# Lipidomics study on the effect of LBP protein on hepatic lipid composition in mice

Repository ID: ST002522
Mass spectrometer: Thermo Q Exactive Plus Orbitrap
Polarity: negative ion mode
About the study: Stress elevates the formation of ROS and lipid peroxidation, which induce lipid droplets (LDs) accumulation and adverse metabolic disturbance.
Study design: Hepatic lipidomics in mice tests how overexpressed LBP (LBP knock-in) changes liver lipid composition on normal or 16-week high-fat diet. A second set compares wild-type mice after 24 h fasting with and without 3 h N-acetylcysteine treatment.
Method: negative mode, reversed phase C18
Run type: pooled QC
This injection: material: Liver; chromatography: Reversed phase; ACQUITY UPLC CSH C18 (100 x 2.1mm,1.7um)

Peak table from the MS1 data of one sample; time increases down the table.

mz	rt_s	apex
997.677	836	1.9e5
955.606	836	1.2e5
401.923	836	9.3e4
728.636	837	3.9e5
686.590	837	2.7e5
731.627	837	9.6e4
762.610	837	8.8e4
660.549	839	8.9e5
687.566	839	3.4e5
705.592	839	2.3e5
510.878	839	2.1e5
791.533	839	2.1e5
728.534	839	1.5e5
646.611	839	1.5e5
1032.752	839	1.2e5
726.536	839	1.1e5
400.907	839	1.0e5
386.856	839	8.2e4
276.797	840	1.5e5
666.837	840	1.5e5
781.503	840	1.1e5
592.833	840	8.3e4
826.628	841	1.9e5
214.998	841	1.3e5
905.728	841	1.0e5
508.872	841	9.5e4
941.689	843	5.8e5
1009.677	843	2.5e5
210.948	843	9.7e4
1123.774	843	8.7e4
863.672	844	2.8e5
377.270	844	2.5e5
239.901	844	2.1e5
226.964	844	1.9e5
294.951	844	1.7e5
714.603	844	1.2e5
890.691	844	8.2e4
394.888	845	9.4e5
362.938	845	2.3e5
960.738	845	1.4e5
691.533	845	1.3e5
230.954	845	1.3e5
221.023	845	1.2e5
404.927	845	1.1e5
336.939	845	1.1e5
404.879	845	9.6e4
361.161	845	8.4e4
248.959	847	1.0e6
378.916	847	7.1e5
242.942	847	5.2e5
310.929	847	5.2e5
318.735	847	4.9e5
304.912	847	1.3e5
986.754	847	1.2e5
886.694	847	9.0e4
1009.743	848	1.2e5
306.935	848	1.0e5
586.686	848	8.2e4
587.687	848	8.2e4
711.622	850	7.6e5
1028.765	850	1.2e5
235.924	851	8.7e5
367.904	851	5.1e5
326.901	851	4.8e5
766.536	851	4.5e5
299.917	851	3.1e5
435.891	851	2.8e5
530.862	851	2.7e5
503.878	851	1.9e5
258.914	851	1.9e5
320.884	851	1.6e5
371.898	851	1.4e5
472.831	851	1.2e5
316.872	851	1.0e5
390.867	851	1.0e5
264.028	851	9.8e4
239.948	851	9.7e4
336.857	851	9.4e4
742.536	851	9.2e4
540.817	851	9.0e4
870.699	853	3.1e5
811.619	853	1.4e5
918.721	853	1.3e5
512.875	853	8.2e4
736.604	854	2.6e5
830.587	854	2.5e5
804.571	854	2.1e5
826.557	854	1.7e5
850.556	854	1.6e5
854.586	854	1.3e5
893.526	854	1.1e5
831.656	854	1.1e5
885.546	854	1.0e5
794.618	855	5.4e5
276.797	855	3.0e5
738.658	855	1.6e5
858.702	855	1.4e5
820.565	855	8.8e4
784.619	855	8.3e4
696.603	857	9.1e5
